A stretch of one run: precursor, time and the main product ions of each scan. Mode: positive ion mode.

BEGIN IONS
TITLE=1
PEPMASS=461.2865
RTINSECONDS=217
70.0646 10
86.0963 4
110.0711 100
111.0738 6
138.0661 5
178.1341 28
183.1489 5
206.1288 5
223.1552 39
224.1588 5
229.1545 5
251.1502 53
252.1532 8
433.2928 7
461.2861 51
END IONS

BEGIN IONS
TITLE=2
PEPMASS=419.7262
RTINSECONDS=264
70.0645 48
127.0864 6
133.0609 5
155.0815 26
183.1493 12
213.0874 9
217.1336 16
230.1135 100
231.1166 10
240.1710 4
245.1289 10
252.1345 5
337.2233 9
365.2184 17
END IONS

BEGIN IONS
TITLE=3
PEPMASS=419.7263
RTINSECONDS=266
70.0646 47
120.0807 4
127.0864 6
133.0610 5
155.0817 27
183.1491 13
213.0873 9
217.1338 17
230.1135 100
231.1167 11
245.1288 11
252.1349 5
337.2240 10
365.2184 17
END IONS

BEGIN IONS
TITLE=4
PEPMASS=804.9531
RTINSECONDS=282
155.0815 13
229.1545 100
230.1577 13
302.1495 10
308.1959 5
376.2230 7
530.2969 94
531.3003 28
532.3033 5
638.3514 4
END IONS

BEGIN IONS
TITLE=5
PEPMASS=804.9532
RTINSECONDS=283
127.0866 5
155.0812 14
229.1545 100
230.1575 12
302.1499 10
308.1967 5
376.2231 7
530.2963 96
531.2993 29
532.3038 5
END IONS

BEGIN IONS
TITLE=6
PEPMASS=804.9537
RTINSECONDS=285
127.0867 4
155.0813 13
229.1546 100
230.1581 13
302.1498 9
308.1976 4
376.2227 6
530.2966 91
531.2990 28
532.3033 5
END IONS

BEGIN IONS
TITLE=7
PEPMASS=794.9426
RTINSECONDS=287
155.0815 13
229.1546 100
230.1578 12
302.1503 9
376.2241 7
530.2964 63
531.2997 20
END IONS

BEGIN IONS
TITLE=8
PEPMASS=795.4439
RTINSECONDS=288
155.0813 13
229.1544 100
230.1573 12
302.1498 9
376.2230 7
530.2963 61
531.2998 19
532.3027 4
END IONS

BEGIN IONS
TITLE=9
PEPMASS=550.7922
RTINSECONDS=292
70.0644 33
133.0607 6
136.0755 18
155.0815 12
183.1491 17
211.1441 7
213.0862 9
217.1338 10
229.1553 13
230.1133 100
231.1160 11
235.1443 12
240.1706 5
245.1289 9
252.1339 7
263.1389 12
337.2236 11
365.2192 6
419.7256 5
550.7911 7
END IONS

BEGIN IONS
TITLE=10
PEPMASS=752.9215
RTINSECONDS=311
70.0646 14
173.1277 4
183.1499 5
211.1451 5
215.1393 100
216.1423 11
226.1190 20
229.1555 9
230.1144 8
244.1309 4
263.1397 4
296.1985 6
308.1971 5
316.1877 12
326.2069 5
340.1626 26
341.1661 4
357.1891 4
360.1924 20
409.2435 5
425.2514 7
453.2459 18
454.2486 5
540.2792 4
545.2936 4
638.3494 6
653.3607 60
654.3636 23
655.3676 5
750.4052 8
752.9200 43
END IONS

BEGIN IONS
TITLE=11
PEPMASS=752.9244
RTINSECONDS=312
70.0645 15
173.1289 5
211.1441 5
215.1396 100
216.1425 13
226.1184 19
229.1549 5
230.1149 8
296.1989 5
308.1978 5
316.1870 14
331.1622 4
340.1622 30
341.1647 5
360.1931 14
409.2448 5
425.2511 7
453.2466 21
454.2505 4
545.2938 6
638.3548 7
653.3616 66
654.3648 23
655.3667 5
744.4113 4
752.9202 46
END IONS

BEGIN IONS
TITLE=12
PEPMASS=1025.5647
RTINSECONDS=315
70.0647 2
120.0804 2
199.1440 4
245.1136 10
296.1971 2
314.1860 2
342.1809 15
343.1839 3
355.1611 6
356.1466 3
358.2129 2
359.2092 2
373.1726 4
427.2697 5
455.2648 20
456.2679 5
472.2915 7
486.2709 6
554.3329 3
555.3301 6
556.3328 2
583.3237 48
584.3266 16
585.3312 3
653.4019 4
654.4027 3
682.3926 6
683.3976 2
781.4604 10
782.4629 5
827.4291 43
828.4322 18
829.4349 5
1025.5662 100
END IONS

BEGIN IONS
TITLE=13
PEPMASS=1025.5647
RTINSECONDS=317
70.0645 3
120.0808 3
199.1445 4
245.1142 11
342.1818 16
343.1850 3
355.1615 6
356.1473 4
359.2101 3
373.1725 4
427.2704 5
455.2656 23
456.2686 6
472.2923 8
486.2709 7
554.3340 4
555.3302 8
556.3346 3
583.3246 60
584.3275 20
585.3309 4
653.4029 6
654.4032 3
682.3937 9
683.3965 3
781.4627 15
782.4662 7
810.4069 3
827.4321 58
828.4349 26
829.4384 6
1025.5675 100
END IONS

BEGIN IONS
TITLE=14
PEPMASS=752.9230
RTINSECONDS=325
70.0648 14
169.1333 5
197.1280 13
215.1392 100
216.1426 10
226.1191 19
230.1145 7
263.1396 14
296.1972 28
308.1978 5
316.1878 12
340.1629 27
341.1656 5
360.1927 87
361.1957 13
367.2721 5
395.2656 10
425.2512 6
453.2463 16
537.3052 5
545.2933 7
638.3489 7
653.3607 60
654.3644 22
655.3660 5
751.3689 7
752.9208 47
END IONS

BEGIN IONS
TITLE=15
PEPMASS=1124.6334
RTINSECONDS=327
70.0649 2
199.1451 3
296.1969 2
314.1875 2
342.1822 11
343.1851 2
344.1823 10
345.1855 2
359.2090 2
427.2701 2
454.2297 4
455.2209 2
455.2663 11
456.2696 3
472.2410 6
472.2913 4
473.2446 1
486.2721 2
554.3341 1
555.3307 2
583.3248 27
584.3279 9
585.3314 2
653.4025 3
654.4037 1
682.3937 3
781.4593 12
782.4641 6
926.4968 34
927.4990 17
928.5026 5
1122.5593 2
1124.6351 100
END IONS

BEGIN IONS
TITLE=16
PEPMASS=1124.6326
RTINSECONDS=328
199.1452 3
227.1035 1
229.1178 2
247.1291 1
296.1974 3
342.1820 9
343.1828 2
344.1817 11
345.1838 2
427.2705 2
454.2292 4
455.2169 2
455.2648 12
456.2684 2
472.2402 7
472.2924 4
473.2441 2
486.2715 2
555.3323 3
583.3242 29
584.3275 10
585.3301 2
653.4022 4
654.4056 2
682.3939 4
781.4590 15
782.4627 6
783.4649 2
909.4794 2
926.4968 36
927.4993 18
928.5002 5
1122.5566 2
1124.6332 100
END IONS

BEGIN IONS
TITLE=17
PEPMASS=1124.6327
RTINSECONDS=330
70.0648 2
199.1447 2
229.1180 2
247.1294 2
296.1986 2
342.1810 10
343.1839 2
344.1823 11
345.1844 2
359.2079 2
427.2733 2
454.2295 4
455.2214 2
455.2648 10
456.2688 3
472.2403 5
472.2930 3
473.2434 2
486.2698 3
555.3291 3
583.3244 29
584.3274 10
585.3283 3
653.4036 3
654.4032 2
682.3919 3
683.3957 1
781.4601 14
782.4637 6
926.4970 35
927.4999 18
928.5017 5
1122.5562 2
1124.6335 100
END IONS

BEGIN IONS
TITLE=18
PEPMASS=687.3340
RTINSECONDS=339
70.0649 23
167.0821 8
185.0926 5
189.0873 5
212.1036 15
217.0822 19
229.1551 100
230.1584 13
244.1302 10
288.1196 11
309.1464 6
343.1984 4
440.2512 30
441.2537 6
534.2208 7
619.2724 6
678.8251 6
687.3327 42
END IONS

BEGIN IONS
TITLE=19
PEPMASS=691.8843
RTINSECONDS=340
70.0647 14
147.0766 16
185.0930 5
217.1345 7
226.1555 11
227.1033 6
229.1555 13
233.0960 7
244.1299 100
245.1320 16
261.0907 5
561.3408 5
691.8821 47
END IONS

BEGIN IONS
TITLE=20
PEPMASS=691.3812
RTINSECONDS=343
70.0649 23
147.0765 21
185.0923 6
215.1399 15
217.1344 8
226.1562 10
227.1037 7
229.1554 22
233.0962 7
244.1299 100
245.1305 19
251.1508 5
261.0921 5
527.2842 5
561.3395 5
691.3796 60
END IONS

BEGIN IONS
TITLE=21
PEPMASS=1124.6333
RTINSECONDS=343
199.1448 3
296.1972 2
342.1814 10
343.1852 2
344.1822 12
345.1857 2
359.2088 2
427.2702 2
454.2303 5
455.2214 2
455.2654 11
456.2696 3
472.2401 6
472.2919 4
486.2711 3
554.3345 2
555.3316 3
583.3245 37
584.3273 11
585.3299 2
653.4019 5
654.4046 2
682.3936 4
781.4609 16
782.4647 8
926.4975 39
927.5000 20
928.5035 5
1124.6349 100
END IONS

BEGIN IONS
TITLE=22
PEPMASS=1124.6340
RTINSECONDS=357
199.1445 2
296.1974 2
342.1814 9
344.1820 10
427.2707 2
454.2286 5
455.2219 2
455.2650 13
456.2686 3
472.2405 7
472.2917 4
486.2716 3
554.3328 2
555.3306 4
583.3239 47
584.3268 15
585.3292 3
653.4026 7
654.4045 3
682.3929 6
683.3964 2
781.4615 24
782.4647 11
783.4682 2
926.4991 47
927.5016 24
928.5039 7
1124.6355 100
END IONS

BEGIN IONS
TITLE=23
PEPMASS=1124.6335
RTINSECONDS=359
199.1444 3
296.1969 2
342.1812 12
344.1819 13
427.2704 3
454.2291 6
455.2190 3
455.2651 16
456.2686 4
472.2401 9
472.2911 5
486.2713 4
554.3336 3
555.3300 5
583.3237 59
584.3267 19
585.3300 5
653.4022 9
654.4037 4
682.3927 8
683.3956 3
753.4681 3
781.4616 33
782.4647 15
783.4675 3
926.4996 61
927.5026 31
928.5045 8
1124.6351 100
END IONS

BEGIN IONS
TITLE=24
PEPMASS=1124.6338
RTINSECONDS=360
199.1446 3
296.1975 3
342.1817 11
344.1821 13
427.2708 3
454.2297 6
455.2198 3
455.2653 16
456.2683 4
472.2404 8
472.2915 5
486.2711 4
554.3344 3
555.3307 6
583.3241 58
584.3270 19
585.3294 4
653.4028 9
654.4050 4
682.3928 8
683.3965 3
753.4691 2
781.4620 32
782.4649 14
783.4680 3
926.4996 58
927.5021 29
928.5042 8
1124.6356 100
END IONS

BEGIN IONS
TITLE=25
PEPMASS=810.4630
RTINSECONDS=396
70.0646 5
215.1388 6
229.1545 7
263.1398 21
360.1922 100
361.1958 19
810.4622 20
END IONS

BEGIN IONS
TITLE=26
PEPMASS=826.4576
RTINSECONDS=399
70.0642 7
86.0962 4
197.1280 9
199.1073 12
227.1025 34
228.1054 4
229.1176 9
229.1550 5
230.1134 27
244.1290 5
245.1160 5
247.1281 7
296.1967 22
298.1756 5
331.1607 18
342.1814 7
344.1810 100
345.1844 17
395.2646 10
397.2433 7
430.2305 5
454.2288 5
455.2648 7
496.3118 5
527.2814 4
583.3234 20
584.3267 6
626.3488 10
707.4102 6
725.4164 61
726.4203 25
727.4180 6
826.4572 78
END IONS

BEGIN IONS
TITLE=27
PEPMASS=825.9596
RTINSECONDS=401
70.0645 9
197.1286 8
199.1077 11
227.1029 35
229.1183 10
230.1140 27
244.1294 7
245.1151 4
247.1287 7
296.1976 20
298.1748 5
331.1616 19
342.1808 6
344.1819 100
345.1848 16
395.2657 10
397.2435 7
430.2301 6
454.2282 4
455.2664 8
472.2415 4
496.3140 5
527.2836 5
583.3246 23
584.3276 7
626.3514 11
707.4094 7
725.4177 64
726.4203 24
727.4258 5
825.9569 77
END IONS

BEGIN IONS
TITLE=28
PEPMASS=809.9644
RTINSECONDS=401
200.1395 4
263.1393 21
360.1916 100
361.1948 21
459.2606 4
809.9620 17
END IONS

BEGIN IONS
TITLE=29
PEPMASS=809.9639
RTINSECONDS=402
200.1400 4
229.1543 4
263.1395 21
360.1920 100
361.1952 22
459.2600 4
809.9604 16
END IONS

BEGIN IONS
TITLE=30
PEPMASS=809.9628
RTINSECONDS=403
263.1392 21
360.1919 100
361.1951 21
459.2602 5
809.9620 16
END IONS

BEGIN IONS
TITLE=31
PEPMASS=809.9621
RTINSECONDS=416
70.0646 6
200.1398 6
229.1548 6
230.1147 8
245.1141 5
263.1394 26
264.1428 4
360.1917 100
361.1949 22
807.4422 8
807.9442 8
809.9625 16
END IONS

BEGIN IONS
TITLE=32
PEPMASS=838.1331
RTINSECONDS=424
70.0644 7
226.1185 4
245.1132 100
246.1168 12
340.1606 6
342.1823 6
453.2456 7
455.2648 4
583.3231 11
584.3253 4
653.3605 13
654.3625 4
827.4271 6
838.1318 47
END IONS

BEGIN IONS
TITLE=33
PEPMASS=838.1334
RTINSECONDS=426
70.0648 7
226.1183 4
245.1135 100
246.1170 11
340.1621 7
342.1811 7
453.2467 6
455.2668 6
583.3237 9
653.3628 12
654.3641 4
827.4279 6
838.1329 47
END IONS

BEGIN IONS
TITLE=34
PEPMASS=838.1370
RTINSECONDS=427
70.0646 8
245.1134 100
246.1162 11
340.1624 6
342.1808 6
453.2460 6
455.2658 5
583.3239 11
584.3271 4
653.3613 11
827.4274 6
838.1327 44
END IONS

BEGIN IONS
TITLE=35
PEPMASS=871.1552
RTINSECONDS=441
70.0645 6
197.1276 5
199.1075 10
226.1192 6
227.1021 25
229.1187 6
245.1125 6
247.1290 5
296.1976 5
340.1612 12
342.1808 8
344.1807 100
345.1840 16
453.2443 12
454.2402 5
455.2643 8
583.3223 16
584.3268 6
653.3588 21
654.3623 7
842.9799 9
843.4824 8
871.1534 88
END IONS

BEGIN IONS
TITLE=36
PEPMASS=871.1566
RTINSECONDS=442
70.0646 6
199.1074 10
226.1181 6
227.1024 24
229.1180 5
245.1196 5
247.1288 5
296.1964 5
340.1611 11
342.1808 8
344.1815 100
345.1841 17
453.2451 12
454.2411 4
455.2645 8
583.3243 16
584.3256 5
638.3483 5
653.3604 17
654.3656 7
842.9827 6
843.4870 7
871.1547 81
END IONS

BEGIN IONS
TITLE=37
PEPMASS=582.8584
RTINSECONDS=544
376.2594 9
395.2321 100
395.7335 44
396.2327 14
404.2384 45
404.7395 16
405.2408 5
582.8558 56
END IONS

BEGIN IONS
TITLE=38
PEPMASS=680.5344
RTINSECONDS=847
231.1430 23
350.2584 91
350.7603 41
351.2609 11
353.2664 100
354.2701 19
515.3953 47
515.8978 32
516.3986 10
END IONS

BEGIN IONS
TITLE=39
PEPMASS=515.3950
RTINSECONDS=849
85.1008 5
95.0849 6
112.0280 26
131.0013 12
149.0124 4
223.0490 21
231.1433 38
240.1504 5
295.1946 17
313.2058 11
331.2166 6
350.2575 100
350.7596 41
351.2601 11
387.2420 14
388.2468 4
515.3951 29
END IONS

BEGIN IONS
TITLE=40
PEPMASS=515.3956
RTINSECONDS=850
85.1016 9
95.0852 5
112.0279 35
131.0017 16
223.0487 23
231.1428 37
295.1953 18
313.2060 11
331.2169 6
350.2581 100
350.7596 43
351.2606 14
387.2426 14
515.3954 33
END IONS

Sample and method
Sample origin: Burkholderia
MS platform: impact
This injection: medium: LB; extract: solid-phase extraction; time: 48 h
Title: Burkholderia trimethoprim LB
Tags: Burkholderia, Trimethoprim
